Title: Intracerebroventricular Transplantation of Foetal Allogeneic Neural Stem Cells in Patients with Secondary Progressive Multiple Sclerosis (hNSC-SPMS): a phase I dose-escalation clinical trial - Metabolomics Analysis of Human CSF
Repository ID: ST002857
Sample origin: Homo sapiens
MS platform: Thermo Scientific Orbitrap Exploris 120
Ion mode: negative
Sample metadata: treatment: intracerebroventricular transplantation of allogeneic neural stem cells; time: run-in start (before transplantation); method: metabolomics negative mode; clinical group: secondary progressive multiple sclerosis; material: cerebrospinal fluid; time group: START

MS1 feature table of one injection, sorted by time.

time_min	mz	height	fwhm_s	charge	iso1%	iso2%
2.89	121.030	1.2e5	4	-	-	-
2.89	669.121	1.1e5	2	-	-	-
2.90	473.385	8.4e5	2	1	33	-
2.90	283.264	5.9e5	4	-	-	-
2.90	369.250	5.1e5	2	-	-	-
2.90	407.266	4.9e5	7	1	19	-
2.90	598.082	1.7e5	1	-	-	-
2.90	112.999	1.2e5	4	-	-	-
2.90	298.156	1.1e5	5	-	-	-
2.90	701.539	9.3e4	1	-	-	-
2.90	817.157	8.0e4	3	-	-	-
2.90	701.521	7.1e5	2	-	-	-
2.90	627.520	5.2e5	2	1	55	-
2.90	803.662	3.6e5	2	1	56	-
2.90	611.329	1.8e5	3	-	-	-
2.90	660.567	1.6e5	2	-	-	-
2.90	551.363	1.5e5	2	-	-	-
2.90	534.337	1.1e5	1	-	-	-
2.91	585.510	4.3e5	2	1	32	-
2.91	845.615	2.6e5	3	1	81	-
2.91	701.503	2.1e5	2	-	-	-
2.91	641.573	1.6e5	2	-	-	-
2.91	535.402	1.5e5	3	-	-	-
2.91	520.393	1.1e5	4	-	-	-
2.91	427.200	1.5e5	2	-	-	-
2.91	557.478	1.2e5	2	-	-	-
2.91	405.286	8.8e4	1	-	-	-
2.91	143.071	8.4e4	4	-	-	-
2.91	279.233	1.4e6	1	1	24	-
2.91	609.510	5.9e5	1	1	43	-
2.91	78.919	4.9e5	39	-	-	-
2.91	613.541	3.9e5	2	-	-	-
2.91	537.078	2.8e5	1	-	-	-
2.91	465.307	2.6e5	4	-	-	-
2.91	149.061	2.3e5	2	-	-	-
2.91	450.261	1.9e5	2	-	-	-
2.91	284.268	1.7e5	2	-	-	-
2.91	129.056	1.7e5	6	-	-	-
2.91	227.202	1.6e5	5	-	-	-
2.91	128.035	1.6e5	2	-	-	-
2.91	101.024	1.4e5	8	-	-	-
2.91	612.386	1.3e5	3	-	-	-
2.91	597.510	1.0e5	2	-	-	-
2.91	785.670	8.8e4	2	-	-	-
2.91	375.025	8.4e4	3	-	-	-
2.92	371.066	1.3e6	2	1	30	15
2.92	239.077	8.9e5	7	-	-	-
2.92	613.076	4.7e5	2	1	41	-
2.92	389.077	4.7e5	2	-	-	-
2.92	431.033	3.3e5	2	1	41	-
2.92	677.549	2.3e5	2	1	60	-
2.92	535.413	2.3e5	3	-	-	-
2.92	323.220	2.2e5	1	-	-	-
2.92	87.009	1.8e5	6	-	-	-
2.92	326.188	1.8e5	9	-	-	-
2.92	449.294	1.6e5	6	-	-	-
2.92	663.105	1.6e5	2	-	-	-
2.92	180.034	1.6e5	4	-	-	-
2.92	309.174	1.3e5	3	-	-	-
2.92	225.008	1.2e5	2	-	-	-
2.92	160.038	1.1e5	6	-	-	-
2.92	337.205	1.0e5	2	-	-	-
2.92	112.955	1.0e5	7	-	-	-
2.92	129.019	1.0e5	3	-	-	-
2.92	118.918	9.7e4	4	-	-	-
2.92	187.098	9.7e4	4	-	-	-
2.92	847.623	9.6e4	4	-	-	-
2.92	261.985	8.8e4	3	-	-	-
2.92	150.009	8.5e4	3	-	-	-
2.92	215.093	8.3e4	2	-	-	-
2.92	677.449	8.2e4	4	-	-	-
2.92	902.522	7.3e4	7	-	-	-
2.92	748.147	1.1e6	1	1	61	-
2.92	867.186	1.1e6	2	1	84	68
2.92	443.242	9.9e5	3	-	-	-
2.92	524.112	5.6e5	4	-	-	-
2.92	587.339	5.3e5	2	1	33	47
2.92	134.866	4.1e5	21	-	-	-
2.92	501.086	3.3e5	2	-	-	-
2.92	447.064	3.1e5	5	-	-	-
2.92	715.610	2.6e5	1	-	-	-
2.92	956.151	2.5e5	1	1	91	-
2.92	871.184	2.4e5	2	1	87	-
2.92	441.263	2.2e5	2	-	-	-
2.92	647.110	2.1e5	1	1	47	50
2.92	653.459	1.6e5	1	1	56	-
2.92	470.261	1.5e5	3	-	-	-
2.92	572.515	1.4e5	2	-	-	-
2.92	169.834	1.3e5	6	-	-	-
2.92	614.358	1.3e5	2	-	-	-
2.92	469.283	1.2e5	3	-	-	-
2.92	425.186	9.7e4	3	-	-	-
2.92	100.934	6.8e4	7	-	-	-
2.93	132.868	1.4e6	6	-	-	-
2.93	929.133	5.1e5	3	1	73	94
2.93	136.863	4.2e5	8	-	-	-
2.93	536.381	2.6e5	3	-	-	-
2.93	419.152	2.2e5	4	-	-	-
2.93	569.329	1.2e5	2	-	-	-
2.93	820.562	1.2e5	4	-	-	-
2.93	163.040	1.1e5	2	-	-	-
2.93	425.071	1.1e5	6	-	-	-
2.93	919.058	1.1e5	1	-	-	-
2.93	599.131	9.6e4	3	-	-	-
2.93	329.288	8.7e4	5	-	-	-
2.93	740.103	8.6e4	2	-	-	-
2.93	421.148	8.3e4	3	-	-	-
2.93	917.060	8.2e4	1	-	-	-
2.93	285.083	8.2e4	8	-	-	-
2.93	820.608	7.9e4	4	-	-	-
2.93	179.035	6.7e4	6	-	-	-
2.93	485.271	6.6e4	3	-	-	-
2.93	65.015	5.9e5	1	-	-	-
2.93	275.054	4.5e5	6	-	-	-
2.93	417.341	4.4e5	7	1	28	-
2.93	277.051	2.1e5	2	-	-	-
2.93	94.981	1.6e5	6	-	-	-
2.93	248.582	1.2e5	5	-	-	-
2.93	268.236	1.1e5	4	-	-	-
2.93	576.107	9.1e4	5	-	-	-
2.93	393.296	8.4e4	4	-	-	-
2.93	161.022	6.5e4	3	-	-	-
2.94	477.075	1.4e5	2	-	-	-
2.94	372.294	8.4e4	4	-	-	-
2.94	171.139	8.3e4	5	-	-	-
2.94	119.933	8.0e4	6	-	-	-
2.94	159.066	7.9e4	3	-	-	-
2.94	366.269	5.4e5	6	-	-	-
2.94	423.074	2.4e5	7	-	-	-
2.94	844.607	2.3e5	8	-	-	-
2.94	103.004	1.1e5	9	-	-	-
2.94	403.325	7.3e4	5	-	-	-
2.94	527.253	6.8e4	4	-	-	-
2.95	367.262	1.0e6	6	1	24	-
2.95	134.865	8.2e5	24	-	-	-
2.95	811.142	6.7e5	3	1	69	-
2.95	857.093	5.7e5	2	1	80	103
2.95	731.067	5.6e5	2	1	64	50
2.95	595.102	5.5e5	2	1	51	23
2.95	686.116	5.5e5	3	-	-	-
2.95	821.117	5.3e5	2	1	73	62
2.95	89.024	4.5e5	9	-	-	-
2.95	838.161	1.9e5	3	-	-	-
2.95	884.112	1.7e5	2	1	90	79
2.95	341.174	1.7e5	6	-	-	-
2.95	655.123	1.7e5	1	1	68	-
2.95	523.063	1.2e5	2	-	-	-
2.95	633.075	1.2e5	2	-	-	-
2.95	598.081	1.0e5	2	-	-	-
2.95	725.104	1.0e5	3	-	-	-
2.95	351.203	9.7e4	4	-	-	-
2.95	349.055	9.2e4	3	-	-	-
2.95	173.046	7.8e4	5	-	-	-
2.95	343.171	7.4e4	5	-	-	-
2.95	68.996	3.4e5	24	-	-	-
2.95	814.140	3.2e5	3	-	-	-
2.95	103.040	1.7e5	6	-	-	-
2.95	631.079	1.4e5	2	-	-	-
2.95	893.101	7.9e4	2	-	-	-
2.95	724.108	6.4e4	2	-	-	-
2.96	475.132	1.3e6	2	1	30	19
2.96	511.108	7.6e5	2	1	35	54
2.96	535.153	4.4e5	2	1	48	25
2.96	115.004	1.1e5	7	-	-	-
2.96	174.887	1.0e5	6	-	-	-
2.96	538.127	1.9e5	1	-	-	-
2.96	119.947	9.6e4	6	-	-	-
2.96	685.115	9.9e5	3	-	-	-
2.96	149.010	4.9e5	1	-	-	-
2.96	248.080	4.5e5	7	-	-	-
2.96	687.113	4.2e5	3	1	45	17
2.96	840.160	1.2e5	3	-	-	-
2.96	835.132	8.0e4	2	1	77	-
2.97	813.140	5.9e5	3	-	-	-
2.97	236.096	2.7e5	7	1	25	-
2.97	815.138	1.9e5	3	1	60	-
2.97	839.162	1.3e5	4	-	-	-
2.97	357.014	1.3e5	4	-	-	-
2.97	655.140	1.2e5	2	-	-	-
2.97	142.020	7.4e4	5	-	-	-
2.97	374.044	4.8e5	2	-	-	-
2.97	953.123	1.9e5	9	-	-	-
2.97	955.121	1.5e5	8	-	-	-
2.97	301.023	1.2e5	2	-	-	-
2.97	525.201	1.1e5	5	-	-	-
2.97	773.204	8.5e4	4	-	-	-
2.98	445.085	5.0e5	2	1	25	21
2.98	375.042	3.7e5	2	-	-	-
2.98	731.156	1.5e5	1	-	-	-
2.98	519.104	9.1e4	3	-	-	-
2.98	721.128	1.2e6	2	1	49	69
2.98	748.146	5.6e5	2	1	52	45
2.98	149.010	5.3e5	3	-	-	-
2.98	389.077	3.0e5	2	1	25	-
2.98	463.096	1.1e5	2	-	-	-
2.98	804.086	1.1e5	2	1	51	-
2.98	387.097	9.5e4	3	-	-	-
2.98	803.086	7.3e4	2	-	-	-
2.99	371.066	1.3e6	1	1	22	18
2.99	209.013	1.8e5	3	-	-	-
